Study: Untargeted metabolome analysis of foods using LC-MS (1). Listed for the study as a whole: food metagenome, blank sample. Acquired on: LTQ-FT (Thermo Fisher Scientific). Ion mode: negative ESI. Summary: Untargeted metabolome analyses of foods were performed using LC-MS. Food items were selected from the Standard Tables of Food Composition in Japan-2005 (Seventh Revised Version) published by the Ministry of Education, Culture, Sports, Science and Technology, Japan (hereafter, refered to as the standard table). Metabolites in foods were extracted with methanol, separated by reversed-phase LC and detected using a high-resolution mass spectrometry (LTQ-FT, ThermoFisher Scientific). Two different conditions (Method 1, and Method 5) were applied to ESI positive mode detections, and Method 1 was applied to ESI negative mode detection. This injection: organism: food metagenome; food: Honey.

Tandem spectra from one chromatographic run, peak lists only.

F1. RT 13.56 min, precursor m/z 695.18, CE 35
"m/z","Height (%)"
"288.28","38"
"352.39","22"
"353.26","51"
"489.34","32"
"497.26","25"
"503.27","35"
"514.54","18"
"515.27","38"
"533.33","100"
"575.24","25"
"604.52","28"
"605.40","70"
"651.35","25"
"677.28","78"

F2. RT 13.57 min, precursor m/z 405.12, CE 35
"m/z","Height (%)"
"137.00","51"
"225.14","53"
"243.09","62"
"252.99","45"
"279.28","38"
"289.09","74"
"331.02","32"
"334.57","32"
"359.21","74"
"361.31","100"
"362.25","61"
"375.17","41"
"378.30","55"
"390.22","28"

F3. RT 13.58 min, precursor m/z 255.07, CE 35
"m/z","Height (%)"
"74.86","15"
"160.93","6"
"178.98","100"

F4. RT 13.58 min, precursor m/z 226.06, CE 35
"m/z","Height (%)"
"163.94","4"
"178.89","14"
"179.99","100"
"182.11","5"
"198.02","7"
"208.08","11"

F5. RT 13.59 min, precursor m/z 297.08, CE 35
"m/z","Height (%)"
"144.96","10"
"152.85","11"
"178.98","25"
"207.22","54"
"219.15","10"
"225.00","23"
"237.05","23"
"241.16","10"
"251.04","100"
"253.17","72"
"267.13","32"
"269.19","89"
"279.09","48"
"282.03","11"

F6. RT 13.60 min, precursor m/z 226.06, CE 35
"m/z","Height (%)"
"178.92","22"
"180.02","100"
"182.15","6"
"208.05","5"

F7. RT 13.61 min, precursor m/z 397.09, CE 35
"m/z","Height (%)"
"235.09","31"
"244.21","10"
"263.31","21"
"275.17","14"
"306.27","16"
"307.22","32"
"309.01","14"
"323.25","100"
"335.13","35"
"346.08","18"
"351.13","48"
"353.26","29"
"369.26","31"
"379.31","32"

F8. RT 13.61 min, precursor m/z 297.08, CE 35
"m/z","Height (%)"
"178.89","14"
"207.15","19"
"225.07","15"
"227.20","10"
"235.93","8"
"237.00","23"
"249.20","10"
"251.12","100"
"252.96","59"
"255.14","20"
"267.20","20"
"269.17","42"
"279.16","35"
"282.22","11"

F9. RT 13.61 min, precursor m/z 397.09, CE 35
"m/z","Height (%)"
"218.00","25"
"219.10","17"
"235.03","15"
"282.96","19"
"309.37","76"
"323.18","33"
"325.21","19"
"326.27","27"
"327.34","100"
"337.15","26"
"339.02","21"
"353.20","51"
"355.15","53"
"357.17","47"

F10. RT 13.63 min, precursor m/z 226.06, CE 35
"m/z","Height (%)"
"166.12","6"
"179.17","17"
"180.05","100"
"181.88","7"
"208.15","9"

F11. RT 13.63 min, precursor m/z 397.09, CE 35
"m/z","Height (%)"
"235.12","4"
"323.11","100"
"351.02","55"
"369.11","6"

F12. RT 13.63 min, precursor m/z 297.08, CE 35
"m/z","Height (%)"
"112.96","6"
"178.95","9"
"207.10","17"
"225.13","13"
"235.13","14"
"237.17","32"
"251.16","100"
"253.13","47"
"255.17","16"
"267.06","7"
"268.05","8"
"269.17","51"
"279.15","13"
"282.19","11"

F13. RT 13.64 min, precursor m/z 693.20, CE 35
"m/z","Height (%)"
"330.05","25"
"350.67","26"
"351.44","37"
"513.28","45"
"530.54","45"
"533.51","36"
"572.30","39"
"602.28","43"
"603.42","37"
"605.29","100"
"657.41","29"
"675.13","33"
"675.73","30"
"676.35","46"

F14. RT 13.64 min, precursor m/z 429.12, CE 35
"m/z","Height (%)"
"179.16","24"
"242.23","47"
"291.20","24"
"302.86","27"
"309.31","28"
"313.55","100"
"338.25","49"
"339.13","23"
"342.14","45"
"368.24","42"
"385.42","28"
"398.37","26"
"411.05","52"
"413.34","43"

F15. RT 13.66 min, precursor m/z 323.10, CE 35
"m/z","Height (%)"
"100.98","23"
"112.94","33"
"124.89","10"
"143.02","32"
"155.07","11"
"161.01","100"
"178.98","25"
"203.01","19"
"215.04","9"
"221.03","30"
"232.98","73"
"277.11","27"
"293.17","11"
"305.15","47"

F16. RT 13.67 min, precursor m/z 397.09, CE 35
"m/z","Height (%)"
"323.10","100"
"351.06","58"

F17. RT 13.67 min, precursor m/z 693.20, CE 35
"m/z","Height (%)"
"340.17","25"
"368.91","65"
"416.23","41"
"425.35","36"
"441.47","24"
"469.11","36"
"488.45","37"
"513.08","33"
"519.28","26"
"603.23","48"
"605.19","53"
"632.43","24"
"639.37","26"
"675.15","100"

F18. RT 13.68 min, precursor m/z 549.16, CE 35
"m/z","Height (%)"
"503.19","100"

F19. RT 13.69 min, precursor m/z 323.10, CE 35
"m/z","Height (%)"
"101.02","19"
"112.97","38"
"124.94","14"
"142.93","47"
"160.99","100"
"179.00","20"
"203.05","11"
"215.06","12"
"221.05","28"
"233.05","77"
"262.98","13"
"277.14","24"
"293.14","7"
"305.20","46"

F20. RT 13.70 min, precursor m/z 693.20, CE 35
"m/z","Height (%)"
"263.01","51"
"368.88","63"
"503.44","60"
"531.54","83"
"554.34","55"
"561.33","56"
"567.34","66"
"580.97","31"
"591.27","100"
"605.40","33"
"613.57","45"
"645.71","69"
"647.37","77"
"675.41","51"

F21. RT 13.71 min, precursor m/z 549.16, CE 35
"m/z","Height (%)"
"503.24","100"

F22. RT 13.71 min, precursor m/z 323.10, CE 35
"m/z","Height (%)"
"100.93","22"
"112.97","33"
"130.88","9"
"142.98","37"
"160.91","100"
"179.01","25"
"203.04","12"
"215.04","11"
"221.05","36"
"233.08","77"
"263.11","9"
"275.17","10"
"277.05","22"
"305.17","46"

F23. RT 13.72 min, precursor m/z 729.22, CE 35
"m/z","Height (%)"
"305.14","31"
"387.36","32"
"548.15","45"
"566.42","100"
"567.22","96"
"613.42","51"
"638.58","29"
"640.46","38"
"666.37","42"
"685.47","48"
"698.61","42"
"699.27","30"
"709.26","76"
"710.43","64"

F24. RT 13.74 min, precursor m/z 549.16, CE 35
"m/z","Height (%)"
"503.28","100"

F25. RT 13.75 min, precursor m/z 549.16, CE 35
"m/z","Height (%)"
"280.23","22"
"310.06","31"
"316.20","34"
"358.03","38"
"360.25","28"
"370.01","48"
"390.07","47"
"418.33","24"
"429.58","40"
"446.13","33"
"490.42","25"
"504.16","90"
"506.36","43"
"540.78","100"

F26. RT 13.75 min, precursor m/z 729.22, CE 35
"m/z","Height (%)"
"390.46","48"
"391.42","32"
"405.41","90"
"446.00","24"
"504.09","38"
"549.07","43"
"555.66","52"
"578.44","24"
"616.43","100"
"617.48","37"
"639.55","29"
"666.36","30"
"707.26","34"
"711.19","74"

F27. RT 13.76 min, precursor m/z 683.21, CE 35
"m/z","Height (%)"
"260.81","16"
"263.07","22"
"280.80","27"
"323.02","7"
"340.94","100"
"481.35","13"
"503.23","17"
"521.25","15"
"558.31","12"
"575.19","23"
"593.39","6"
"639.02","17"
"664.25","9"
"665.06","30"

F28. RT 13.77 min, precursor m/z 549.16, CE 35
"m/z","Height (%)"
"360.06","52"
"369.55","36"
"370.21","36"
"373.47","46"
"388.26","32"
"408.48","42"
"417.71","43"
"432.54","43"
"435.27","34"
"460.52","34"
"503.08","42"
"504.39","100"
"516.55","53"
"522.09","42"

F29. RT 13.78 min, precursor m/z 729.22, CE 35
"m/z","Height (%)"
"225.26","25"
"302.30","48"
"325.25","51"
"487.32","34"
"503.21","32"
"548.96","54"
"557.38","35"
"566.39","46"
"567.22","68"
"598.98","24"
"605.27","28"
"630.57","34"
"685.13","50"
"711.29","100"

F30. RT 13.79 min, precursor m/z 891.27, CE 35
"m/z","Height (%)"
"548.08","45"
"711.14","60"
"729.12","46"
"754.44","44"
"760.11","40"
"773.54","37"
"793.58","27"
"800.55","74"
"831.25","28"
"839.41","61"
"844.89","85"
"871.27","100"
"872.65","38"
"873.32","89"

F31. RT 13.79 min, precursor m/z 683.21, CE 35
"m/z","Height (%)"
"221.03","14"
"236.05","12"
"262.67","29"
"323.03","17"
"340.31","66"
"341.00","19"
"383.05","16"
"502.04","15"
"503.31","100"
"509.60","26"
"520.07","14"
"532.98","15"
"556.99","33"
"664.85","90"

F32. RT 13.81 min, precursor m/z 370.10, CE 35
"m/z","Height (%)"
"323.25","18"
"324.21","100"

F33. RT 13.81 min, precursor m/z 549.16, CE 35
"m/z","Height (%)"
"163.73","21"
"208.07","46"
"358.44","25"
"362.16","23"
"370.11","37"
"388.20","17"
"478.29","16"
"490.12","29"
"504.32","100"
"505.33","20"
"507.45","16"
"514.27","29"
"522.40","40"
"532.20","50"

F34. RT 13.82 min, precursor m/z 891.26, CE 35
"m/z","Height (%)"
"306.05","37"
"413.38","33"
"487.52","100"
"492.14","52"
"502.94","43"
"548.92","32"
"667.37","67"
"728.59","86"
"729.55","40"
"774.63","62"
"815.42","35"
"872.15","52"
"873.12","98"
"874.97","57"

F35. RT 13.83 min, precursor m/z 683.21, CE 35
"m/z","Height (%)"
"275.42","9"
"322.62","16"
"339.12","17"
"341.17","100"
"344.36","12"
"359.29","15"
"430.71","10"
"503.54","23"
"505.34","19"
"530.55","12"
"539.07","15"
"556.45","10"
"593.26","42"
"665.25","81"

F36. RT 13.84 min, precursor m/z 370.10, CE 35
"m/z","Height (%)"
"323.13","19"
"324.11","100"

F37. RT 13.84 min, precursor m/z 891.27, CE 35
"m/z","Height (%)"
"547.38","62"
"549.35","100"
"559.94","67"
"566.54","64"
"603.16","51"
"623.46","40"
"667.14","44"
"737.36","45"
"770.10","52"
"785.29","72"
"801.47","99"
"827.46","55"
"831.72","41"
"872.91","60"

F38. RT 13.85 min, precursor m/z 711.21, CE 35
"m/z","Height (%)"
"207.11","5"
"343.16","14"
"367.92","15"
"369.12","11"
"387.16","15"
"449.18","5"
"487.05","7"
"501.40","13"
"533.29","10"
"572.08","5"
"665.16","100"
"692.42","5"
"693.12","12"
"694.09","14"

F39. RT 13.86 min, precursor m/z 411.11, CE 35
"m/z","Height (%)"
"175.36","11"
"177.17","31"
"231.10","13"
"237.20","17"
"294.32","19"
"321.07","20"
"322.89","11"
"337.34","52"
"350.49","12"
"351.29","19"
"365.17","100"
"366.98","27"
"369.17","43"
"393.21","48"

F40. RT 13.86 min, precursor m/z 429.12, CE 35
"m/z","Height (%)"
"135.20","20"
"178.99","34"
"234.03","34"
"263.07","21"
"274.03","23"
"297.11","31"
"313.24","27"
"333.20","19"
"357.38","25"
"383.28","17"
"385.42","47"
"401.34","36"
"402.09","15"
"411.02","100"

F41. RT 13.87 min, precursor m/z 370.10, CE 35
"m/z","Height (%)"
"323.16","51"
"324.14","100"

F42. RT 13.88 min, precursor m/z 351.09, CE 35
"m/z","Height (%)"
"305.04","100"
"323.12","5"

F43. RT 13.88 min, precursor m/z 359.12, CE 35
"m/z","Height (%)"
"198.91","23"
"206.18","18"
"259.23","20"
"268.86","15"
"288.12","15"
"293.11","15"
"299.05","25"
"313.23","20"
"315.06","15"
"316.36","21"
"323.19","100"
"330.39","17"
"340.10","31"
"341.25","44"

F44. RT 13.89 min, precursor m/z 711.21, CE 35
"m/z","Height (%)"
"207.05","6"
"261.39","4"
"405.33","6"
"456.41","15"
"459.49","11"
"497.30","5"
"503.88","7"
"530.43","6"
"549.23","18"
"620.52","9"
"621.53","7"
"665.28","100"
"692.16","8"
"693.35","19"

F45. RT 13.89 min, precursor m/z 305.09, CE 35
"m/z","Height (%)"
"100.94","23"
"113.00","29"
"124.93","33"
"141.01","25"
"142.99","93"
"160.99","30"
"166.98","23"
"215.04","18"
"227.11","22"
"233.11","25"
"245.08","38"
"261.01","42"
"277.09","17"
"287.20","100"

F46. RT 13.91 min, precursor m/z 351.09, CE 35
"m/z","Height (%)"
"305.07","100"

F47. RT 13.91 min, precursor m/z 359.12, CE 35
"m/z","Height (%)"
"231.12","34"
"276.35","50"
"281.40","29"
"285.13","25"
"287.10","23"
"299.24","31"
"313.13","46"
"315.27","28"
"317.33","31"
"323.26","67"
"329.34","35"
"330.35","27"
"331.31","23"
"341.12","100"

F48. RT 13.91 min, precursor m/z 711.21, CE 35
"m/z","Height (%)"
"207.07","15"
"323.14","9"
"386.99","8"
"415.36","8"
"483.66","6"
"549.11","19"
"599.41","6"
"620.12","16"
"637.89","5"
"665.26","100"
"667.33","6"
"690.37","5"
"692.10","6"
"692.87","5"

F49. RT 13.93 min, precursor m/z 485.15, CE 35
"m/z","Height (%)"
"143.08","5"
"160.98","16"
"179.04","7"
"305.18","100"
"323.21","15"
"341.21","7"
"395.12","6"
"397.01","4"
"439.18","11"
"467.21","9"

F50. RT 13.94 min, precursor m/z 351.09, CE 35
"m/z","Height (%)"
"305.04","100"

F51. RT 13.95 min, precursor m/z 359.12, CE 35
"m/z","Height (%)"
"177.10","21"
"205.18","25"
"233.11","21"
"236.97","32"
"268.08","23"
"268.78","20"
"288.93","24"
"292.26","29"
"303.10","21"
"315.27","46"
"322.10","30"
"323.25","100"
"340.27","42"
"341.27","32"

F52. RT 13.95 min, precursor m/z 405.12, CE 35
"m/z","Height (%)"
"178.62","20"
"225.46","13"
"227.12","20"
"231.03","9"
"243.19","22"
"320.12","10"
"341.19","16"
"345.17","26"
"349.03","9"
"359.04","100"
"361.28","35"
"369.05","10"
"377.35","16"
"388.41","17"

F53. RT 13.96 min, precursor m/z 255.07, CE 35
"m/z","Height (%)"
"74.86","13"
"112.98","5"
"143.06","9"
"151.11","4"
"161.05","4"
"178.92","100"
"211.18","9"
"227.11","5"
"237.21","10"

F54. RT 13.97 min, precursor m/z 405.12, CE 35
"m/z","Height (%)"
"157.01","29"
"204.93","24"
"217.03","36"
"309.24","21"
"319.19","20"
"321.13","21"
"345.28","28"
"346.08","30"
"359.16","100"
"360.71","30"
"361.40","36"
"375.17","54"
"377.16","50"
"387.17","57"

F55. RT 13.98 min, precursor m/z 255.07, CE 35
"m/z","Height (%)"
"74.88","13"
"177.09","5"
"178.91","100"
"195.03","6"
"211.18","9"
"227.11","7"
"237.06","4"

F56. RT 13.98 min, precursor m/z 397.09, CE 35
"m/z","Height (%)"
"201.12","18"
"219.05","27"
"224.93","59"
"254.16","15"
"297.36","19"
"323.12","98"
"336.92","86"
"339.01","29"
"350.94","14"
"353.16","100"
"355.29","47"
"356.94","19"
"363.15","23"
"371.25","35"

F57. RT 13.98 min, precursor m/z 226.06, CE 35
"m/z","Height (%)"
"121.97","6"
"166.18","4"
"178.96","19"
"179.99","100"
"182.04","12"
"196.03","8"
"208.20","7"
"211.07","5"

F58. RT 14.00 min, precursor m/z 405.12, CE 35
"m/z","Height (%)"
"170.84","25"
"179.07","28"
"224.88","54"
"261.26","38"
"271.09","30"
"315.10","40"
"317.16","34"
"324.05","30"
"334.32","39"
"345.33","72"
"359.23","100"
"362.22","26"
"377.20","77"
"387.14","39"

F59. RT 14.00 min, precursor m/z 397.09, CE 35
"m/z","Height (%)"
"217.06","5"
"323.08","100"
"337.28","6"
"351.06","57"
"353.38","4"
"369.21","8"

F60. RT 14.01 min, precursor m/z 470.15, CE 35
"m/z","Height (%)"
"143.00","7"
"161.04","71"
"179.04","100"
"221.07","14"
"250.93","12"
"262.47","7"
"263.09","14"
"280.82","10"
"323.14","10"
"341.01","61"

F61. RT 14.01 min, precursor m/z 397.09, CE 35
"m/z","Height (%)"
"219.18","100"
"225.94","37"
"236.23","52"
"279.10","30"
"311.27","58"
"315.29","33"
"319.07","68"
"321.30","51"
"323.21","70"
"327.28","52"
"337.47","55"
"355.17","96"
"368.92","98"
"381.02","54"

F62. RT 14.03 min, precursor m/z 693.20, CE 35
"m/z","Height (%)"
"233.99","55"
"337.23","23"
"341.36","87"
"343.88","31"
"439.42","23"
"503.37","24"
"533.17","24"
"541.50","48"
"573.51","48"
"621.54","90"
"623.35","40"
"633.34","62"
"647.00","31"
"675.03","100"

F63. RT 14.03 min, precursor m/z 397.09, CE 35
"m/z","Height (%)"
"235.32","5"
"297.25","5"
"323.17","100"
"337.15","4"
"349.15","4"
"351.03","41"
"353.23","9"
"369.20","7"
"379.26","4"

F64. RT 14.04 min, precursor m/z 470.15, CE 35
"m/z","Height (%)"
"161.05","67"
"179.01","97"
"221.06","12"
"250.86","10"
"262.90","24"
"280.79","13"
"322.07","5"
"334.25","5"
"340.99","100"
"365.23","8"
"383.56","5"
"441.27","4"

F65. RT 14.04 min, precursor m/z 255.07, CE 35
"m/z","Height (%)"
"74.86","19"
"112.98","4"
"164.99","9"
"177.08","4"
"179.03","100"
"211.06","9"
"225.20","4"
"227.17","6"
"237.18","8"
"240.18","4"

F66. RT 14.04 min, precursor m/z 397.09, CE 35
"m/z","Height (%)"
"189.05","12"
"191.14","10"
"231.17","8"
"250.93","10"
"262.92","7"
"291.22","7"
"295.40","7"
"309.19","11"
"323.23","100"
"325.21","29"
"327.41","13"
"339.32","24"
"353.15","39"
"371.19","20"

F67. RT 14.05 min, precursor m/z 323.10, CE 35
"m/z","Height (%)"
"100.90","24"
"112.96","34"
"125.01","9"
"143.01","22"
"161.00","100"
"179.00","19"
"203.06","16"
"215.02","7"
"221.06","29"
"232.97","73"
"235.09","8"
"277.09","10"
"293.11","9"
"305.07","49"

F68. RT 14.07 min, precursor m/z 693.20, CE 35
"m/z","Height (%)"
"387.48","25"
"414.39","63"
"441.19","38"
"503.21","74"
"530.53","25"
"534.41","33"
"545.70","49"
"584.22","25"
"631.22","36"
"632.42","69"
"633.41","58"
"655.36","78"
"674.15","42"
"675.20","100"

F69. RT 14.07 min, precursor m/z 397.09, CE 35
"m/z","Height (%)"
"235.09","5"
"323.11","100"
"351.12","42"
"369.05","12"
"379.28","5"

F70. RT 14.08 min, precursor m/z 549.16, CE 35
"m/z","Height (%)"
"503.28","100"

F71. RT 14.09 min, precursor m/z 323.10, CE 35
"m/z","Height (%)"
"100.99","21"
"112.97","39"
"124.96","8"
"130.96","8"
"143.02","29"
"161.02","100"
"178.99","25"
"203.12","15"
"215.05","8"
"221.07","31"
"232.98","89"
"277.06","16"
"293.16","9"
"305.13","48"

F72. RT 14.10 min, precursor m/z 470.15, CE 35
"m/z","Height (%)"
"142.99","5"
"160.92","61"
"178.99","100"
"221.10","13"
"250.46","6"
"251.11","12"
"262.90","22"
"280.94","14"
"322.77","9"
"341.06","75"

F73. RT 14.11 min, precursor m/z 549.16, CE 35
"m/z","Height (%)"
"503.23","100"

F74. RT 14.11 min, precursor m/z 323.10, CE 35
"m/z","Height (%)"
"100.94","18"
"112.94","34"
"125.00","10"
"143.00","32"
"160.93","100"
"179.05","26"
"203.09","13"
"215.05","12"
"221.00","33"
"232.99","78"
"275.04","9"
"277.12","15"
"293.23","7"
"305.18","43"

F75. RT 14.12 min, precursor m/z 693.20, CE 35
"m/z","Height (%)"
"241.44","14"
"323.17","24"
"341.11","22"
"405.19","35"
"441.10","15"
"504.62","91"
"519.38","21"
"530.35","100"
"573.31","17"
"602.21","51"
"647.08","12"
"649.22","66"
"675.06","32"

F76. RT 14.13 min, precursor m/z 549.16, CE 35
"m/z","Height (%)"
"503.27","100"

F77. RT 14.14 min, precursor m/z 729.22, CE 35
"m/z","Height (%)"
"277.08","20"
"385.04","18"
"452.04","20"
"467.22","18"
"511.12","30"
"537.46","32"
"549.43","32"
"567.33","20"
"649.21","20"
"666.38","30"
"669.31","55"
"685.19","37"
"706.67","21"
"708.13","100"

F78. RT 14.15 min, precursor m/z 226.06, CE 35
"m/z","Height (%)"
"178.93","14"
"180.05","100"
"208.16","5"

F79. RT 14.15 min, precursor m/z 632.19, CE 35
"m/z","Height (%)"
"503.30","100"

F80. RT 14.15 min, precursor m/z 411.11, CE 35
"m/z","Height (%)"
"239.17","29"
"249.22","42"
"286.33","25"
"289.89","35"
"305.13","31"
"323.01","85"
"332.09","24"
"336.26","44"
"337.21","38"
"341.01","46"
"365.02","91"
"383.35","100"
"393.22","39"
"401.73","67"

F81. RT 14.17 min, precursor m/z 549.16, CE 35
"m/z","Height (%)"
"208.02","13"
"299.34","20"
"316.12","7"
"325.03","34"
"341.24","15"
"382.16","10"
"387.14","14"
"398.30","8"
"402.40","7"
"460.16","22"
"503.34","44"
"504.28","100"
"506.66","14"
"531.49","4"

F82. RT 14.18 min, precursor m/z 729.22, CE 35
"m/z","Height (%)"
"280.50","35"
"301.25","26"
"304.10","14"
"377.22","100"
"387.09","60"
"405.14","32"
"505.23","24"
"507.01","22"
"548.33","22"
"567.62","18"
"665.50","49"
"671.11","69"
"709.20","38"
"710.73","51"

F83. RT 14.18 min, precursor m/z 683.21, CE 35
"m/z","Height (%)"
"204.29","8"
"322.75","4"
"339.61","6"
"341.14","100"
"359.13","9"
"365.30","4"
"384.36","4"
"503.11","15"
"504.23","8"
"593.49","6"
"605.01","8"
"646.50","13"
"655.50","4"
"664.30","4"

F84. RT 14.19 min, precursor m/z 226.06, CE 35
"m/z","Height (%)"
"96.00","33"
"109.03","22"
"164.12","22"
"165.18","18"
"179.38","100"
"180.13","90"
"182.10","29"
"196.06","21"
"197.97","19"
"199.00","69"
"211.97","20"

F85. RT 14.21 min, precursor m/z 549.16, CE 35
"m/z","Height (%)"
"225.11","4"
"256.40","11"
"258.27","12"
"310.28","17"
"370.19","7"
"406.27","5"
"428.33","7"
"445.28","8"
"504.24","100"
"504.96","20"
"532.39","13"

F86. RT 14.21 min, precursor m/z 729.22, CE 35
"m/z","Height (%)"
"371.43","84"
"385.26","23"
"387.27","48"
"403.52","35"
"405.59","21"
"447.17","57"
"503.51","100"
"511.07","22"
"545.48","57"
"555.01","34"
"581.08","81"
"608.39","49"
"639.45","17"
"709.81","54"

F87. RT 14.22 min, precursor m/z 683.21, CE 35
"m/z","Height (%)"
"260.62","6"
"280.71","10"
"305.02","8"
"325.31","5"
"341.08","100"
"377.94","6"
"395.20","10"
"459.38","8"
"503.07","33"
"505.07","8"
"521.40","7"
"638.80","5"
"647.08","10"
"665.09","14"

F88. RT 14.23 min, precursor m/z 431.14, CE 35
"m/z","Height (%)"
"161.01","23"
"178.99","26"
"251.08","14"
"262.56","9"
"263.30","5"
"280.87","7"
"323.10","5"
"341.12","100"
"371.33","9"
"384.14","4"
"385.33","4"

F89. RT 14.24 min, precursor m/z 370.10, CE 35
"m/z","Height (%)"
"323.14","13"
"324.14","100"

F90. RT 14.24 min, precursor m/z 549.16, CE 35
"m/z","Height (%)"
"265.96","9"
"279.42","19"
"290.20","34"
"360.25","18"
"369.45","7"
"372.27","18"
"387.56","23"
"430.20","27"
"490.26","43"
"494.82","19"
"503.50","100"
"504.60","22"
"522.51","45"

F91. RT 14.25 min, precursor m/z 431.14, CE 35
"m/z","Height (%)"
"143.01","4"
"160.97","31"
"178.94","26"
"251.06","7"
"262.96","10"
"341.07","100"
"385.13","8"
"387.26","6"
"413.16","6"
